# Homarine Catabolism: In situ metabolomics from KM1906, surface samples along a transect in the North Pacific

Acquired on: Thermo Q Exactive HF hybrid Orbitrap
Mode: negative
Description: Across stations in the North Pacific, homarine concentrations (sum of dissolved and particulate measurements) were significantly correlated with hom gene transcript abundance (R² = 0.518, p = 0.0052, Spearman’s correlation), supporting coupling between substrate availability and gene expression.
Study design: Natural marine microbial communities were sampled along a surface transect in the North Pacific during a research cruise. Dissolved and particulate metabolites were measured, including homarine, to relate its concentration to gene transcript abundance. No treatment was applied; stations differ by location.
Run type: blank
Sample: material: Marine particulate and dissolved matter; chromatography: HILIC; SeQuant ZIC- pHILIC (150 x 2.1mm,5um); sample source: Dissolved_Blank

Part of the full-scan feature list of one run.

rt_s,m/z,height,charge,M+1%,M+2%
118,181.991,1.3e6,1,8,-
118,83.024,5.7e5,-,-,-
118,107.035,4.2e5,-,-,-
119,135.044,3.6e5,-,-,-
120,129.091,1.8e6,1,10,-
121,194.061,8.0e5,1,14,-
121,209.072,7.9e5,-,-,-
122,83.024,5.5e5,-,-,-
122,146.024,3.6e5,-,-,-
124,188.035,3.8e6,1,12,-
127,215.002,3.7e5,-,-,-
128,372.973,3.8e5,-,-,-
128,171.102,3.7e5,-,-,-
129,199.007,2.7e7,1,8,4
129,61.017,6.7e5,-,-,-
129,137.023,5.7e5,-,-,-
129,211.911,4.4e5,-,-,-
130,117.034,4.1e5,-,-,-
131,165.055,2.6e6,1,9,-
131,93.034,6.1e5,-,-,-
131,152.035,5.7e5,-,-,-
131,172.991,1.2e6,1,7,-
132,115.076,1.2e7,1,7,-
132,183.102,9.9e5,1,12,-
132,121.029,6.1e5,-,-,-
133,137.076,1.5e6,1,8,-
133,91.021,1.0e6,-,-,-
133,222.056,6.5e5,1,15,-
133,237.067,5.8e5,1,21,-
133,108.045,4.7e5,-,-,-
134,184.991,7.5e6,1,7,4
134,144.045,2.0e6,1,9,10
134,164.035,8.6e5,-,-,-
134,221.956,8.4e5,-,-,-
134,223.954,7.6e5,-,-,-
134,136.070,5.5e5,-,-,-
134,120.045,4.7e5,-,-,-
134,249.067,4.3e5,-,-,-
134,167.087,4.1e5,-,-,-
134,224.035,3.6e5,-,-,-
